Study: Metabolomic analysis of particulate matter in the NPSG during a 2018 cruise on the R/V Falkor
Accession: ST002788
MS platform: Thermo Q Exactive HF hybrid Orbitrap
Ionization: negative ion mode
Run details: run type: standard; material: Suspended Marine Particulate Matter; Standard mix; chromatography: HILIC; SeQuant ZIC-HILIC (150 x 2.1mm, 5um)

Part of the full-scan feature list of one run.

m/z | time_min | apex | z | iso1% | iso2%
60.957 | 4.81 | 2.0e5 | - | - | -
166.017 | 4.81 | 1.9e5 | - | - | -
178.080 | 4.81 | 1.0e5 | - | - | -
61.017 | 4.83 | 4.3e5 | - | - | -
243.062 | 4.83 | 2.6e5 | - | - | -
278.133 | 4.83 | 1.6e5 | - | - | -
135.970 | 4.84 | 2.7e5 | - | - | -
136.076 | 4.84 | 1.4e5 | - | - | -
157.086 | 4.86 | 1.2e5 | - | - | -
199.097 | 4.86 | 1.0e5 | - | - | -
65.013 | 4.87 | 7.1e5 | - | - | -
82.040 | 4.87 | 6.7e5 | - | - | -
210.059 | 4.87 | 2.2e5 | - | - | -
306.058 | 4.87 | 1.6e5 | - | - | -
229.144 | 4.87 | 1.5e5 | - | - | -
191.093 | 4.89 | 1.1e5 | - | - | -
60.967 | 4.91 | 5.8e5 | - | - | -
124.051 | 4.91 | 3.5e5 | - | - | -
95.024 | 4.91 | 2.1e5 | - | - | -
60.947 | 4.91 | 2.0e5 | - | - | -
243.087 | 4.91 | 1.3e5 | - | - | -
117.055 | 4.91 | 1.0e5 | - | - | -
136.051 | 4.92 | 3.8e5 | - | - | -
137.035 | 4.92 | 1.6e5 | - | - | -
331.177 | 4.92 | 1.5e5 | - | - | -
162.078 | 4.92 | 1.1e5 | - | - | -
287.114 | 4.92 | 1.0e5 | - | - | -
91.029 | 4.94 | 7.9e5 | - | - | -
145.051 | 4.94 | 6.3e5 | - | - | -
134.035 | 4.94 | 4.5e5 | - | - | -
148.051 | 4.94 | 4.0e5 | - | - | -
107.043 | 4.94 | 3.4e5 | - | - | -
133.040 | 4.94 | 1.8e5 | - | - | -
225.089 | 4.94 | 1.7e5 | - | - | -
172.062 | 4.94 | 1.4e5 | - | - | -
205.072 | 4.94 | 1.3e5 | - | - | -
90.009 | 4.94 | 1.2e5 | - | - | -
161.046 | 4.94 | 1.2e5 | - | - | -
119.024 | 4.94 | 1.1e5 | - | - | -
239.140 | 4.94 | 9.9e4 | - | - | -
60.869 | 4.95 | 5.4e5 | - | - | -
68.013 | 4.95 | 5.3e5 | - | - | -
92.024 | 4.95 | 5.2e5 | - | - | -
82.029 | 4.95 | 4.6e5 | - | - | -
125.035 | 4.95 | 2.2e5 | - | - | -
141.000 | 4.95 | 1.1e5 | - | - | -
172.007 | 4.97 | 4.4e5 | - | - | -
99.008 | 4.97 | 1.8e5 | - | - | -
373.187 | 4.97 | 1.1e5 | - | - | -
180.957 | 4.98 | 1.3e5 | - | - | -
215.045 | 5.00 | 1.4e5 | - | - | -
275.150 | 5.01 | 1.4e5 | - | - | -
61.010 | 5.01 | 1.2e5 | - | - | -
92.024 | 5.03 | 5.3e5 | - | - | -
122.035 | 5.03 | 3.4e5 | - | - | -
72.992 | 5.03 | 1.4e5 | - | - | -
100.039 | 5.03 | 1.3e5 | - | - | -
60.957 | 5.04 | 2.1e5 | - | - | -
61.009 | 5.06 | 1.7e5 | - | - | -
96.976 | 5.07 | 1.6e5 | - | - | -
146.965 | 5.07 | 1.5e5 | - | - | -
370.975 | 5.07 | 1.4e5 | - | - | -
217.836 | 5.09 | 1.4e5 | - | - | -
305.124 | 5.09 | 1.0e5 | - | - | -
227.296 | 5.10 | 2.0e5 | - | - | -
165.074 | 5.10 | 1.7e5 | - | - | -
156.000 | 5.10 | 1.0e5 | - | - | -
229.108 | 5.12 | 1.2e5 | - | - | -
118.040 | 5.13 | 8.0e5 | - | - | -
121.051 | 5.13 | 7.6e5 | - | - | -
157.051 | 5.13 | 6.7e5 | - | - | -
134.035 | 5.13 | 6.3e5 | - | - | -
171.067 | 5.13 | 6.2e5 | - | - | -
133.051 | 5.13 | 5.7e5 | - | - | -
159.067 | 5.13 | 5.1e5 | - | - | -
136.051 | 5.13 | 4.6e5 | - | - | -
147.067 | 5.13 | 4.2e5 | - | - | -
163.062 | 5.13 | 4.0e5 | - | - | -
144.056 | 5.13 | 3.4e5 | - | - | -
146.071 | 5.13 | 3.0e5 | - | - | -
189.077 | 5.13 | 2.7e5 | - | - | -
198.078 | 5.13 | 2.5e5 | - | - | -
93.008 | 5.13 | 2.5e5 | - | - | -
96.056 | 5.13 | 2.2e5 | - | - | -
134.071 | 5.13 | 1.4e5 | - | - | -
199.097 | 5.13 | 1.2e5 | - | - | -
188.905 | 5.15 | 1.4e5 | - | - | -
315.145 | 5.16 | 1.6e5 | - | - | -
75.008 | 5.16 | 1.5e5 | - | - | -
60.870 | 5.18 | 6.1e5 | - | - | -
257.140 | 5.19 | 1.2e5 | - | - | -
227.129 | 5.21 | 1.7e5 | - | - | -
103.039 | 5.21 | 1.3e5 | - | - | -
101.034 | 5.21 | 9.9e4 | - | - | -
363.167 | 5.22 | 1.0e5 | - | - | -
215.837 | 5.24 | 3.5e5 | - | - | -
213.073 | 5.24 | 1.6e5 | - | - | -
247.119 | 5.24 | 1.3e5 | - | - | -
562.875 | 5.24 | 1.2e5 | - | - | -
233.191 | 5.25 | 1.0e5 | - | - | -
60.869 | 5.27 | 4.2e5 | - | - | -
134.981 | 5.27 | 1.7e5 | - | - | -
61.996 | 5.28 | 8.0e5 | - | - | -
285.135 | 5.28 | 1.3e5 | - | - | -
60.980 | 5.28 | 1.2e5 | - | - | -
227.201 | 5.30 | 1.5e5 | - | - | -
215.045 | 5.31 | 1.4e5 | - | - | -
303.145 | 5.31 | 1.3e5 | - | - | -
431.099 | 5.31 | 1.1e5 | - | - | -
149.046 | 5.33 | 1.7e5 | - | - | -
198.078 | 5.33 | 1.6e5 | - | - | -
125.035 | 5.33 | 1.6e5 | - | - | -
61.009 | 5.35 | 1.6e5 | - | - | -
301.130 | 5.35 | 1.1e5 | - | - | -
145.051 | 5.36 | 7.7e5 | - | - | -
61.017 | 5.36 | 6.7e5 | - | - | -
65.013 | 5.36 | 4.6e5 | - | - | -
136.051 | 5.36 | 4.3e5 | - | - | -
68.013 | 5.36 | 4.1e5 | - | - | -
186.078 | 5.36 | 3.7e5 | - | - | -
111.055 | 5.36 | 3.4e5 | - | - | -
147.067 | 5.36 | 2.4e5 | - | - | -
74.024 | 5.36 | 2.0e5 | - | - | -
99.019 | 5.36 | 1.9e5 | - | - | -
133.984 | 5.36 | 1.4e5 | - | - | -
72.992 | 5.36 | 1.4e5 | - | - | -
97.040 | 5.36 | 1.2e5 | - | - | -
96.008 | 5.36 | 1.1e5 | - | - | -
135.030 | 5.38 | 1.2e5 | - | - | -
119.034 | 5.41 | 1.1e5 | - | - | -
60.974 | 5.42 | 1.7e5 | - | - | -
229.144 | 5.42 | 1.3e5 | - | - | -
83.049 | 5.44 | 1.1e5 | - | - | -
121.040 | 5.44 | 1.0e5 | - | - | -
92.024 | 5.45 | 4.4e5 | - | - | -
305.125 | 5.47 | 1.3e5 | - | - | -
194.905 | 5.47 | 1.3e5 | - | - | -
61.027 | 5.48 | 2.6e5 | - | - | -
227.292 | 5.48 | 2.0e5 | - | - | -
213.073 | 5.48 | 1.5e5 | - | - | -
162.066 | 5.50 | 2.0e5 | - | - | -
287.114 | 5.50 | 1.1e5 | - | - | -
61.004 | 5.51 | 2.2e5 | - | - | -
284.268 | 5.51 | 1.7e5 | - | - | -
80.011 | 5.51 | 1.3e5 | - | - | -
75.008 | 5.53 | 2.2e5 | - | - | -
108.019 | 5.53 | 2.0e5 | - | - | -
84.008 | 5.53 | 1.7e5 | - | - | -
60.978 | 5.53 | 1.4e5 | - | - | -
278.133 | 5.53 | 1.2e5 | - | - | -
93.033 | 5.54 | 4.2e5 | - | - | -
169.086 | 5.56 | 1.3e5 | - | - | -
229.144 | 5.57 | 1.2e5 | - | - | -
60.869 | 5.59 | 5.2e5 | - | - | -
61.009 | 5.59 | 1.6e5 | - | - | -
227.092 | 5.59 | 1.1e5 | - | - | -
194.905 | 5.59 | 1.1e5 | - | - | -
130.040 | 5.62 | 4.1e5 | - | - | -
118.040 | 5.62 | 3.8e5 | - | - | -
121.051 | 5.62 | 3.6e5 | - | - | -
146.024 | 5.62 | 1.3e5 | - | - | -
187.062 | 5.62 | 1.2e5 | - | - | -
226.054 | 5.62 | 1.0e5 | - | - | -
305.124 | 5.64 | 1.2e5 | - | - | -
363.167 | 5.64 | 1.2e5 | - | - | -
562.875 | 5.64 | 1.1e5 | - | - | -
120.056 | 5.65 | 5.0e5 | - | - | -
147.067 | 5.65 | 2.1e5 | - | - | -
96.056 | 5.65 | 1.6e5 | - | - | -
161.046 | 5.65 | 1.3e5 | - | - | -
134.071 | 5.65 | 1.3e5 | - | - | -
79.956 | 5.67 | 2.3e5 | - | - | -
239.140 | 5.67 | 1.4e5 | - | - | -
329.161 | 5.67 | 1.1e5 | - | - | -
125.060 | 5.67 | 1.1e5 | - | - | -
96.976 | 5.70 | 1.7e5 | - | - | -
217.072 | 5.71 | 1.5e5 | - | - | -
227.290 | 5.73 | 1.7e5 | - | - | -
199.097 | 5.73 | 1.3e5 | - | - | -
117.928 | 5.73 | 9.9e4 | - | - | -
113.060 | 5.74 | 1.7e5 | - | - | -
229.108 | 5.74 | 1.5e5 | - | - | -
157.086 | 5.76 | 1.3e5 | - | - | -
373.187 | 5.76 | 1.1e5 | - | - | -
60.947 | 5.77 | 2.7e5 | - | - | -
61.036 | 5.77 | 2.2e5 | - | - | -
65.013 | 5.79 | 7.5e5 | - | - | -
92.024 | 5.79 | 7.0e5 | - | - | -
65.997 | 5.79 | 5.8e5 | - | - | -
82.029 | 5.79 | 5.8e5 | - | - | -
111.055 | 5.79 | 5.1e5 | - | - | -
122.035 | 5.79 | 4.5e5 | - | - | -
95.024 | 5.79 | 4.0e5 | - | - | -
124.051 | 5.79 | 3.5e5 | - | - | -
138.066 | 5.79 | 3.5e5 | - | - | -
99.019 | 5.79 | 2.7e5 | - | - | -
149.046 | 5.79 | 2.1e5 | - | - | -
97.040 | 5.79 | 2.1e5 | - | - | -
161.046 | 5.79 | 2.0e5 | - | - | -
125.035 | 5.79 | 1.8e5 | - | - | -
165.077 | 5.79 | 1.8e5 | - | - | -
121.040 | 5.79 | 1.6e5 | - | - | -
157.051 | 5.80 | 6.5e5 | - | - | -
121.051 | 5.80 | 6.2e5 | - | - | -
130.040 | 5.80 | 5.3e5 | - | - | -
171.067 | 5.80 | 5.1e5 | - | - | -
163.062 | 5.80 | 5.1e5 | - | - | -
134.035 | 5.80 | 5.1e5 | - | - | -
131.035 | 5.80 | 5.1e5 | - | - | -
186.078 | 5.80 | 5.0e5 | - | - | -
123.055 | 5.80 | 4.9e5 | - | - | -
148.051 | 5.80 | 4.7e5 | - | - | -
150.066 | 5.80 | 4.6e5 | - | - | -
159.067 | 5.80 | 4.6e5 | - | - | -
118.040 | 5.80 | 4.1e5 | - | - | -
175.062 | 5.80 | 4.0e5 | - | - | -
136.051 | 5.80 | 4.0e5 | - | - | -
133.051 | 5.80 | 3.4e5 | - | - | -
144.056 | 5.80 | 2.9e5 | - | - | -
162.066 | 5.80 | 2.8e5 | - | - | -
202.073 | 5.80 | 2.6e5 | - | - | -
187.062 | 5.80 | 2.2e5 | - | - | -
198.078 | 5.80 | 2.1e5 | - | - | -
133.040 | 5.80 | 1.9e5 | - | - | -
391.198 | 5.80 | 1.7e5 | - | - | -
225.089 | 5.80 | 1.5e5 | - | - | -
191.093 | 5.80 | 1.3e5 | - | - | -
191.057 | 5.80 | 1.0e5 | - | - | -
60.870 | 5.82 | 5.0e5 | - | - | -
89.023 | 5.83 | 7.5e5 | - | - | -
389.182 | 5.85 | 1.2e5 | - | - | -
61.017 | 5.86 | 3.2e5 | - | - | -
72.992 | 5.86 | 1.2e5 | - | - | -
363.166 | 5.86 | 1.1e5 | - | - | -
116.024 | 5.88 | 1.7e5 | - | - | -
119.060 | 5.88 | 1.1e5 | - | - | -
215.165 | 5.88 | 9.9e4 | - | - | -
120.056 | 5.89 | 5.6e5 | - | - | -
105.045 | 5.89 | 5.3e5 | - | - | -
216.089 | 5.89 | 1.4e5 | - | - | -
82.029 | 5.91 | 7.6e5 | - | - | -
68.013 | 5.91 | 7.6e5 | - | - | -
82.040 | 5.91 | 6.8e5 | - | - | -
60.869 | 5.91 | 5.4e5 | - | - | -
86.024 | 5.91 | 3.7e5 | - | - | -
107.024 | 5.91 | 3.5e5 | - | - | -
66.009 | 5.91 | 3.4e5 | - | - | -
110.035 | 5.91 | 3.3e5 | - | - | -
108.056 | 5.91 | 2.9e5 | - | - | -
93.008 | 5.91 | 2.3e5 | - | - | -
137.035 | 5.91 | 1.9e5 | - | - | -
331.177 | 5.92 | 1.7e5 | - | - | -
100.039 | 5.92 | 1.4e5 | - | - | -
194.905 | 5.92 | 1.3e5 | - | - | -
199.134 | 5.92 | 1.2e5 | - | - | -
103.039 | 5.92 | 1.1e5 | - | - | -
61.036 | 5.94 | 2.3e5 | - | - | -
227.092 | 5.97 | 1.2e5 | - | - | -
83.049 | 5.97 | 1.2e5 | - | - | -
61.017 | 5.98 | 5.6e5 | - | - | -
60.967 | 5.98 | 5.3e5 | - | - | -
131.035 | 6.00 | 3.1e5 | - | - | -
61.005 | 6.00 | 1.5e5 | - | - | -
145.051 | 6.01 | 7.0e5 | - | - | -
138.066 | 6.01 | 2.9e5 | - | - | -
247.119 | 6.01 | 1.2e5 | - | - | -
188.077 | 6.01 | 1.0e5 | - | - | -
329.161 | 6.04 | 1.3e5 | - | - | -
287.114 | 6.06 | 1.1e5 | - | - | -
289.130 | 6.07 | 4.8e5 | - | - | -
257.140 | 6.07 | 1.1e5 | - | - | -
157.086 | 6.07 | 1.1e5 | - | - | -
76.969 | 6.09 | 4.0e5 | - | - | -
61.017 | 6.10 | 4.7e5 | - | - | -
60.974 | 6.12 | 1.6e5 | - | - | -
72.992 | 6.12 | 1.4e5 | - | - | -
214.081 | 6.13 | 2.1e5 | - | - | -
61.009 | 6.13 | 1.8e5 | - | - | -
226.054 | 6.15 | 1.2e5 | - | - | -
301.130 | 6.15 | 1.0e5 | - | - | -
60.870 | 6.16 | 6.3e5 | - | - | -
199.134 | 6.16 | 1.1e5 | - | - | -
65.013 | 6.18 | 5.2e5 | - | - | -
90.970 | 6.18 | 5.0e5 | - | - | -
60.967 | 6.18 | 3.9e5 | - | - | -
131.090 | 6.18 | 1.2e5 | - | - | -
156.000 | 6.18 | 1.0e5 | - | - | -
161.081 | 6.19 | 4.5e5 | - | - | -
96.056 | 6.19 | 1.9e5 | - | - | -
169.086 | 6.19 | 1.1e5 | - | - | -
198.078 | 6.21 | 1.5e5 | - | - | -
123.901 | 6.22 | 2.1e5 | - | - | -
261.098 | 6.22 | 1.0e5 | - | - | -
167.071 | 6.22 | 1.0e5 | - | - | -
92.049 | 6.22 | 9.9e4 | - | - | -
60.974 | 6.24 | 2.1e5 | - | - | -
95.979 | 6.24 | 1.8e5 | - | - | -
136.076 | 6.24 | 1.6e5 | - | - | -
301.166 | 6.24 | 1.2e5 | - | - | -
200.173 | 6.24 | 1.1e5 | - | - | -
237.124 | 6.25 | 3.9e5 | - | - | -
227.288 | 6.25 | 1.8e5 | - | - | -
61.010 | 6.25 | 1.3e5 | - | - | -
60.870 | 6.33 | 5.4e5 | - | - | -
227.291 | 6.33 | 1.6e5 | - | - | -
331.177 | 6.33 | 1.3e5 | - | - | -
227.092 | 6.35 | 1.4e5 | - | - | -
249.098 | 6.35 | 1.2e5 | - | - | -
82.040 | 6.36 | 6.2e5 | - | - | -
68.013 | 6.36 | 4.9e5 | - | - | -
99.019 | 6.36 | 1.9e5 | - | - | -
100.039 | 6.36 | 1.2e5 | - | - | -
65.013 | 6.38 | 7.8e5 | - | - | -
145.051 | 6.38 | 7.1e5 | - | - | -
92.024 | 6.38 | 5.3e5 | - | - | -
148.051 | 6.38 | 5.1e5 | - | - | -
136.051 | 6.38 | 4.5e5 | - | - | -
111.055 | 6.38 | 3.1e5 | - | - | -
235.119 | 6.38 | 2.7e5 | - | - | -
124.051 | 6.38 | 2.5e5 | - | - | -
114.019 | 6.38 | 2.4e5 | - | - | -
149.046 | 6.38 | 1.8e5 | - | - | -
134.071 | 6.38 | 1.6e5 | - | - | -
135.055 | 6.38 | 1.5e5 | - | - | -
217.072 | 6.38 | 1.3e5 | - | - | -
152.046 | 6.38 | 1.3e5 | - | - | -
165.077 | 6.38 | 1.2e5 | - | - | -
191.092 | 6.38 | 1.2e5 | - | - | -
239.140 | 6.38 | 1.2e5 | - | - | -
277.166 | 6.38 | 1.1e5 | - | - | -
349.187 | 6.39 | 1.1e5 | - | - | -
334.159 | 6.39 | 1.0e5 | - | - | -
118.040 | 6.40 | 6.8e5 | - | - | -
133.051 | 6.40 | 3.8e5 | - | - | -
60.957 | 6.40 | 3.0e5 | - | - | -
122.035 | 6.40 | 2.7e5 | - | - | -
90.009 | 6.40 | 2.0e5 | - | - | -
133.040 | 6.40 | 2.0e5 | - | - | -
219.124 | 6.40 | 1.8e5 | - | - | -
108.056 | 6.40 | 1.6e5 | - | - | -
172.062 | 6.40 | 1.6e5 | - | - | -
93.008 | 6.40 | 1.6e5 | - | - | -
146.035 | 6.40 | 1.5e5 | - | - | -
160.051 | 6.40 | 1.5e5 | - | - | -
137.035 | 6.40 | 1.5e5 | - | - | -
133.059 | 6.40 | 1.5e5 | - | - | -
213.088 | 6.40 | 1.4e5 | - | - | -
301.129 | 6.40 | 1.4e5 | - | - | -
116.024 | 6.40 | 1.4e5 | - | - | -
202.073 | 6.40 | 1.3e5 | - | - | -
235.082 | 6.40 | 1.2e5 | - | - | -
225.089 | 6.40 | 1.2e5 | - | - | -
150.030 | 6.40 | 1.1e5 | - | - | -
184.062 | 6.40 | 1.0e5 | - | - | -
363.167 | 6.40 | 9.9e4 | - | - | -
131.035 | 6.44 | 5.7e5 | - | - | -
171.067 | 6.44 | 4.8e5 | - | - | -
116.071 | 6.44 | 4.2e5 | - | - | -
219.087 | 6.44 | 3.7e5 | - | - | -
333.156 | 6.44 | 3.2e5 | - | - | -
144.056 | 6.44 | 2.5e5 | - | - | -
216.089 | 6.44 | 1.2e5 | - | - | -
210.078 | 6.44 | 1.1e5 | - | - | -
190.073 | 6.44 | 1.1e5 | - | - | -
373.187 | 6.44 | 1.1e5 | - | - | -
200.094 | 6.44 | 1.0e5 | - | - | -
165.022 | 6.45 | 4.6e5 | - | - | -
291.145 | 6.45 | 2.9e5 | - | - | -
305.125 | 6.45 | 1.6e5 | - | - | -
287.114 | 6.45 | 1.1e5 | - | - | -
331.140 | 6.45 | 1.0e5 | - | - | -
80.011 | 6.47 | 1.3e5 | - | - | -
178.071 | 6.48 | 4.7e5 | - | - | -
266.090 | 6.48 | 2.1e5 | - | - | -
257.103 | 6.48 | 1.8e5 | - | - | -
261.135 | 6.48 | 1.3e5 | - | - | -
245.103 | 6.50 | 2.3e5 | - | - | -
61.027 | 6.50 | 2.3e5 | - | - | -
84.008 | 6.50 | 1.6e5 | - | - | -
87.008 | 6.53 | 3.5e5 | - | - | -
303.145 | 6.53 | 1.8e5 | - | - | -
257.140 | 6.54 | 1.0e5 | - | - | -
114.935 | 6.56 | 6.6e5 | - | - | -
60.869 | 6.56 | 4.6e5 | - | - | -
199.097 | 6.56 | 1.4e5 | - | - | -
261.098 | 6.56 | 1.1e5 | - | - | -
131.083 | 6.57 | 1.3e5 | - | - | -
213.073 | 6.59 | 1.3e5 | - | - | -
61.009 | 6.60 | 2.0e5 | - | - | -
273.098 | 6.60 | 1.9e5 | - | - | -
131.090 | 6.60 | 1.0e5 | - | - | -
293.125 | 6.60 | 1.0e5 | - | - | -
191.975 | 6.62 | 1.2e5 | - | - | -
247.082 | 6.62 | 1.1e5 | - | - | -
92.024 | 6.63 | 6.7e5 | - | - | -
68.013 | 6.63 | 6.0e5 | - | - | -
82.040 | 6.63 | 5.5e5 | - | - | -
74.024 | 6.63 | 4.0e5 | - | - | -
61.027 | 6.63 | 3.4e5 | - | - | -
108.056 | 6.63 | 1.8e5 | - | - | -
